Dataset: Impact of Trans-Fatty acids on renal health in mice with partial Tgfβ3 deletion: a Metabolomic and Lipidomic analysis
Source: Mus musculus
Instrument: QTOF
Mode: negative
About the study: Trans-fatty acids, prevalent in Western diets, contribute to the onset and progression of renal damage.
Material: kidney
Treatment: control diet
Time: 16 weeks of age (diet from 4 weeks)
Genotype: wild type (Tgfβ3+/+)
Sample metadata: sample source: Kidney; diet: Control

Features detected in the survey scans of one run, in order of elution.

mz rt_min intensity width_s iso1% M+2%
592.833 30.67 1.1e3 23 - -
294.883 30.69 1.2e3 8 - -
371.900 30.69 1.1e3 11 - -
88.934 30.71 1.2e3 26 - -
194.951 30.71 1.1e3 7 - -
119.932 30.71 1.1e3 24 - -
355.029 30.72 3.2e3 275 - -
166.922 30.72 1.2e3 139 - -
148.944 30.72 1.1e3 10 - -
447.974 30.74 2.9e3 275 40 -
533.020 30.74 1.9e3 307 - -
276.898 30.74 1.6e3 53 - -
116.928 30.74 1.1e3 23 - -
305.913 30.74 1.1e3 84 - -
219.966 30.76 2.3e3 131 - -
439.816 30.76 1.1e3 28 - -
318.891 30.76 1.0e3 24 - -
255.010 30.77 2.0e3 195 - -
342.848 30.77 1.2e3 17 - -
744.050 30.77 1.1e3 22 - -
151.892 30.77 1.1e3 38 - -
184.922 30.77 1.0e3 42 - -
178.951 30.79 1.5e3 164 - -
93.035 30.79 1.2e3 96 - -
219.951 30.81 2.5e3 16 - -
329.030 30.81 2.1e3 213 - -
666.061 30.81 1.7e3 335 - -
319.889 30.81 1.1e3 37 - -
312.172 30.81 1.1e3 21 - -
330.895 30.81 1.0e3 32 - -
96.939 30.81 1.0e3 18 - -
152.979 30.82 1.1e3 29 - -
293.878 30.82 1.1e3 64 - -
888.116 30.84 1.4e3 375 - -
404.854 30.84 1.3e3 17 - -
712.960 30.84 1.1e3 7 - -
444.014 30.87 1.3e3 73 - -
291.886 30.87 1.2e3 7 - -
258.983 30.87 1.2e3 74 - -
367.900 30.87 1.0e3 26 - -
592.045 30.89 1.2e3 249 - -
191.001 30.89 1.2e3 150 - -
233.945 30.91 1.5e3 96 - -
119.932 30.94 1.2e3 50 - -
329.958 30.96 1.2e3 170 - -
207.921 30.97 1.7e3 9 - -
137.873 30.97 1.2e3 10 - -
270.976 30.97 1.1e3 8 - -
221.025 30.99 1.3e3 87 - -
732.047 30.99 1.3e3 286 - -
688.954 30.99 1.2e3 84 - -
121.030 30.99 1.1e3 19 - -
236.948 31.01 1.3e3 14 - -
344.979 31.01 1.1e3 24 - -
255.940 31.02 1.1e3 53 - -
606.038 31.04 2.8e3 311 - -
670.029 31.04 1.2e3 296 - -
484.821 31.04 1.1e3 13 - -
582.009 31.06 1.1e3 123 - -
162.933 31.07 1.4e3 167 - -
376.949 31.07 1.4e3 116 - -
589.762 31.07 1.3e3 65 - -
598.848 31.07 1.1e3 20 - -
367.905 31.09 1.3e3 18 - -
726.963 31.09 1.1e3 45 - -
688.762 31.11 1.2e3 66 - -
470.837 31.11 1.0e3 37 - -
116.986 31.12 1.6e3 55 - -
236.928 31.12 1.4e3 27 - -
239.947 31.12 1.2e3 85 - -
805.069 31.12 1.2e3 283 - -
608.037 31.12 1.1e3 42 - -
222.950 31.14 2.3e3 615 - -
337.870 31.14 1.1e3 60 - -
880.084 31.16 1.4e3 311 - -
522.990 31.16 1.1e3 16 - -
270.975 31.16 1.1e3 21 - -
831.950 31.17 1.4e3 96 - -
219.951 31.21 1.9e3 8 - -
489.827 31.21 1.4e3 114 - -
248.885 31.21 1.3e3 10 - -
260.864 31.21 1.2e3 154 - -
173.909 31.21 1.2e3 16 - -
352.924 31.21 1.0e3 26 - -
88.933 31.21 1.0e3 9 - -
305.863 31.22 2.5e3 50 - -
305.912 31.22 1.1e3 30 - -
157.931 31.24 1.1e3 41 - -
467.917 31.24 1.0e3 11 - -
303.861 31.26 1.1e3 15 - -
498.785 31.26 1.1e3 57 - -
262.911 31.27 1.1e3 61 - -
170.988 31.27 1.1e3 32 - -
342.848 31.29 1.3e3 25 - -
89.918 31.29 1.1e3 20 - -
341.109 31.31 1.1e3 22 - -
201.894 31.32 1.3e3 64 - -
604.798 31.32 1.1e3 9 - -
225.897 31.34 1.5e3 88 - -
938.936 31.36 1.0e3 118 - -
